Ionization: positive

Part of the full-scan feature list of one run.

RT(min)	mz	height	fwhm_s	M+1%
17.76	645.605	6.0e1	12	-
17.76	523.492	4.6e1	7	-
17.76	511.498	4.1e1	4	-
17.76	413.267	3.8e1	4	-
17.76	841.787	2.6e1	4	-
17.77	496.483	5.0e1	4	-
17.77	242.920	3.3e1	5	-
17.77	685.422	2.9e1	4	-
17.77	481.453	2.2e1	6	-
17.77	747.733	2.1e1	4	-
17.78	563.530	6.3e1	13	-
17.78	700.662	6.2e1	18	-
17.78	537.514	6.0e1	3	-
17.78	547.493	5.6e1	7	-
17.78	539.536	5.5e1	9	-
17.78	570.585	4.7e1	3	-
17.78	726.667	3.6e1	5	-
17.78	531.456	3.6e1	3	-
17.78	470.465	2.6e1	4	-
17.78	505.432	2.6e1	7	-
17.78	517.447	2.3e1	3	-
17.78	839.835	1.9e1	3	-
17.78	1181.738	1.7e1	5	-
17.78	670.628	6.5e1	5	-
17.78	601.545	6.1e1	3	-
17.78	641.563	5.1e1	8	-
17.78	716.690	4.9e1	11	-
17.78	545.473	3.8e1	4	-
17.78	715.653	3.6e1	4	-
17.78	504.453	2.6e1	4	-
17.78	170.093	1.2e1	6	-
17.79	694.710	5.3e1	6	-
17.79	449.365	2.3e1	5	-
17.80	673.637	4.4e1	3	-
17.81	482.829	4.1e1	5	-
17.81	566.721	3.6e1	4	-
17.82	104.507	4.2e1	2	-
17.83	121.958	5.9e1	3	-
17.83	139.926	5.2e1	3	-
17.83	109.968	5.1e1	4	-
17.83	445.800	4.9e1	4	-
17.83	263.872	4.5e1	6	-
17.83	422.792	4.4e1	4	-
17.83	400.806	3.9e1	3	-
17.83	103.505	3.8e1	3	-
17.83	158.004	3.5e1	4	-
17.83	371.819	3.3e1	5	-
17.84	358.809	5.1e1	4	-
17.85	434.717	3.4e1	6	-
17.85	493.729	2.0e1	4	-
17.86	159.968	5.9e1	4	-
17.86	163.993	3.7e1	8	-
17.87	274.861	6.7e1	4	-
17.87	165.983	4.7e1	5	-
17.87	110.519	4.2e1	14	-
17.87	328.892	3.9e1	5	-
17.87	426.759	1.3e1	6	-
17.87	139.467	1.0e1	5	-
17.88	126.966	4.4e1	8	-
17.89	253.906	3.7e1	6	-
17.89	595.641	1.1e1	4	-
17.89	294.866	5.1e1	3	-
17.89	212.885	1.7e1	3	-
17.90	270.886	6.4e1	4	-
17.90	117.935	2.8e1	16	-
17.91	129.953	2.5e1	4	-
17.92	259.885	5.2e1	5	-
17.92	151.949	2.2e1	5	-
17.93	183.988	3.1e1	6	-
17.93	109.020	1.9e1	13	-
17.93	103.962	1.4e1	4	-
17.94	263.858	2.8e1	4	-
17.94	180.990	2.3e1	11	-
17.94	171.992	7.1e1	17	-
17.94	414.749	6.4e1	4	-
17.94	144.982	5.0e1	13	-
17.94	136.464	2.0e1	5	-
17.94	148.470	1.4e1	7	-
17.95	284.362	1.1e1	3	-
17.95	411.767	1.0e1	3	-
17.96	455.765	3.4e1	6	-
17.96	309.841	3.3e1	3	-
17.96	185.916	2.8e1	4	-
17.96	572.682	1.9e1	4	-
17.96	140.998	1.2e1	3	-
17.97	210.928	7.0e1	4	-
17.97	699.611	1.9e1	6	-
17.97	311.847	1.5e1	4	-
17.97	136.458	1.5e1	5	-
17.97	474.755	1.4e1	4	-
17.98	338.840	6.7e1	6	-
17.98	305.864	6.2e1	5	-
17.98	310.851	5.2e1	4	-
17.98	146.975	4.2e1	5	-
17.98	133.970	3.1e1	4	-
17.98	603.665	2.2e1	5	-
17.98	127.454	2.1e1	6	-
17.98	103.958	1.8e1	14	-
17.98	262.850	1.7e1	5	-
17.98	685.599	1.2e1	5	-
